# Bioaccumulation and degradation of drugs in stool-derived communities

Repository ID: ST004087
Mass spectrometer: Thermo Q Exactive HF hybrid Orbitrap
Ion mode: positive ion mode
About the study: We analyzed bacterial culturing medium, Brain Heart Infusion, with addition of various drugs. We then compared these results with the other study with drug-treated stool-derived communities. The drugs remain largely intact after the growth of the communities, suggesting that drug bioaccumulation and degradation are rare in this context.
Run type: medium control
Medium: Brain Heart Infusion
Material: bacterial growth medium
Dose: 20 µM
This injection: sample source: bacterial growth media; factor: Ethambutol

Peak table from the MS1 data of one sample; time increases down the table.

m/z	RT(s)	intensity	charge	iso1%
166.1340	122	7.2e5	-	-
644.4132	122	6.9e5	1	51
259.1290	122	6.8e5	-	-
267.1686	122	6.5e5	-	-
692.3982	122	6.2e5	-	-
332.2079	122	5.7e5	-	-
137.0710	122	4.3e5	-	-
301.1551	122	4.2e5	-	-
385.2085	122	3.6e5	-	-
322.7100	122	3.6e5	-	-
620.4033	122	3.3e5	-	-
540.3758	123	1.0e6	1	33
348.1557	123	6.7e5	1	21
228.1230	123	5.2e5	-	-
244.0968	123	4.5e5	-	-
98.8298	123	3.3e5	-	-
378.2390	123	3.6e6	1	22
401.2761	123	1.1e6	-	-
496.3241	123	8.9e5	1	24
303.1340	123	8.8e5	-	-
126.0776	123	7.3e5	-	-
523.3610	123	6.4e5	-	-
233.0591	123	5.8e5	-	-
225.1599	123	3.9e5	-	-
436.2917	123	3.6e5	-	-
498.3288	124	2.0e6	1	22
249.0906	124	1.3e6	-	-
445.2448	124	1.3e6	2	51
158.0813	124	8.6e5	-	-
366.2028	124	5.7e5	-	-
228.0979	124	5.6e5	-	-
684.3721	124	5.0e5	-	-
241.1004	124	3.5e5	-	-
186.1125	124	3.4e5	-	-
208.1082	124	3.3e5	-	-
140.0707	124	3.2e6	-	-
268.1293	124	2.5e6	1	13
131.1180	124	2.1e6	-	-
232.1183	124	1.4e6	-	-
213.1235	124	1.3e6	-	-
151.0867	124	1.2e6	-	-
392.1816	124	7.4e5	-	-
101.0712	124	6.1e5	-	-
301.2485	124	5.8e5	-	-
678.4192	124	5.4e5	1	32
324.1455	124	5.3e5	-	-
126.0663	124	4.9e5	-	-
435.2604	124	4.8e5	-	-
240.1231	124	4.6e5	-	-
243.0800	124	4.4e5	-	-
316.1868	124	4.0e5	-	-
355.1868	124	4.0e5	-	-
635.3289	124	3.9e5	-	-
199.1078	124	3.6e5	-	-
538.3600	124	3.5e5	-	-
411.2242	124	3.4e5	-	-
171.1129	124	3.1e6	-	-
113.0712	124	1.9e6	-	-
174.1238	124	1.4e6	-	-
155.1180	124	1.3e6	-	-
282.1925	124	1.1e6	-	-
359.2080	124	7.4e5	-	-
154.1088	124	6.0e5	-	-
106.0866	124	5.8e5	-	-
429.2346	124	4.2e5	-	-
174.1126	124	4.0e5	-	-
314.0918	125	3.9e6	1	13
210.1126	125	1.6e6	-	-
172.0969	125	1.3e6	-	-
239.0850	125	1.2e6	-	-
415.2918	125	9.5e5	1	30
238.1189	125	9.3e5	-	-
270.2177	125	9.0e5	-	-
185.1285	125	8.7e5	-	-
285.1554	125	6.2e5	-	-
157.0972	125	5.3e5	-	-
150.0662	125	5.1e5	-	-
273.1445	125	4.5e5	-	-
126.0915	125	4.2e5	-	-
273.1269	125	2.4e6	1	12
377.1457	125	2.2e6	1	16
319.1655	125	1.3e6	1	21
143.1179	125	8.1e5	-	-
90.0917	125	7.8e5	-	-
414.2235	125	7.4e5	-	-
532.3135	125	7.0e5	1	30
708.4297	125	5.4e5	-	-
252.1821	126	1.4e6	-	-
388.2920	126	1.3e6	1	24
176.1282	126	1.3e6	-	-
199.1442	126	1.2e6	-	-
337.2235	126	9.7e5	-	-
147.0765	126	7.4e5	-	-
218.1387	126	6.1e5	-	-
643.3818	126	5.6e5	-	-
244.1291	126	3.7e5	-	-
132.1132	126	4.7e6	-	-
231.1165	126	3.1e6	-	-
159.1128	126	1.3e6	-	-
154.0976	126	7.0e5	-	-
226.1549	126	6.5e5	-	-
219.2067	126	5.4e5	-	-
280.1661	126	4.7e5	-	-
205.0971	126	3.6e5	-	-
485.3448	126	2.5e6	1	42
213.0872	126	1.2e6	-	-
215.1393	126	1.1e6	-	-
739.4140	126	1.0e6	1	41
449.2740	126	7.9e5	-	-
214.1549	126	5.5e5	-	-
301.2234	126	5.1e5	-	-
215.0848	126	3.8e5	-	-
230.1135	127	4.8e6	-	-
269.0883	127	4.0e6	1	13
110.0715	127	3.2e6	-	-
564.3508	127	2.3e6	1	26
503.2000	127	2.0e6	-	-
443.2504	127	1.3e6	-	-
576.3498	127	1.2e6	1	29
256.2022	127	1.1e6	-	-
82.0536	127	1.1e6	-	-
207.1240	127	8.1e5	-	-
465.2478	127	6.0e5	-	-
267.1338	127	4.9e5	-	-
134.1177	127	4.8e5	-	-
217.1082	127	4.7e5	-	-
82.0524	127	3.9e5	-	-
234.1060	127	3.9e5	-	-
210.0582	127	3.3e5	-	-
238.1915	127	2.8e6	1	13
234.1124	127	1.6e6	-	-
562.3351	127	1.5e6	-	-
271.1649	127	1.1e6	-	-
293.2334	127	6.2e5	-	-
482.2975	127	5.9e5	-	-
69.7058	127	4.1e5	-	-
459.2632	127	3.8e5	-	-
407.2388	128	3.1e6	1	21
60.0643	128	2.0e6	-	-
74.0969	128	1.7e6	-	-
282.1925	128	1.1e6	-	-
150.0776	128	1.0e6	-	-
287.1713	128	9.7e5	-	-
233.1033	128	7.0e5	-	-
673.3195	128	7.0e5	1	69
164.1363	128	7.0e5	-	-
185.0921	128	6.9e5	-	-
247.1289	128	6.5e5	-	-
400.2920	128	4.5e5	-	-
245.1289	128	4.2e5	-	-
102.0553	128	3.7e5	-	-
329.0053	128	3.3e5	-	-
357.2286	128	4.8e6	-	-
140.0898	128	4.6e6	-	-
195.1606	128	3.4e6	-	-
169.0972	128	2.8e6	-	-
790.4131	128	1.1e6	1	39
694.4135	128	9.7e5	-	-
271.1893	128	8.3e5	-	-
386.2761	128	7.6e5	-	-
350.2071	128	7.5e5	-	-
69.7046	128	7.3e5	-	-
282.1816	128	5.2e5	-	-
226.1183	128	4.4e5	-	-
249.1601	128	3.7e5	-	-
546.3274	128	3.3e5	-	-
304.1767	128	4.7e6	-	-
324.1456	128	3.7e6	-	-
83.0496	128	3.4e6	-	-
297.1267	128	2.9e6	-	-
224.1758	128	2.6e6	-	-
344.1817	128	1.8e6	-	-
207.1130	128	1.2e6	-	-
649.3320	128	1.0e6	-	-
67.5473	128	8.5e5	-	-
544.3133	128	8.5e5	-	-
137.0710	128	7.4e5	-	-
447.2603	128	6.9e5	-	-
273.1449	128	6.7e5	-	-
314.1789	128	6.4e5	-	-
275.1058	128	5.6e5	-	-
266.1023	128	5.1e5	-	-
117.0854	128	5.0e5	-	-
238.1552	128	4.7e5	-	-
512.3443	128	4.7e5	-	-
394.2337	128	4.6e5	-	-
665.3050	128	3.7e5	-	-
417.2343	128	3.4e5	-	-
183.1128	129	2.0e6	-	-
528.2487	129	1.7e6	-	-
242.1135	129	1.5e6	-	-
431.2320	129	7.9e5	-	-
176.0819	129	7.0e5	-	-
680.3980	129	6.5e5	-	-
118.0976	129	6.4e5	-	-
754.4506	129	6.2e5	-	-
396.2242	129	5.5e5	-	-
484.3137	129	5.1e5	-	-
294.1674	129	1.6e6	-	-
335.0436	129	1.1e6	-	-
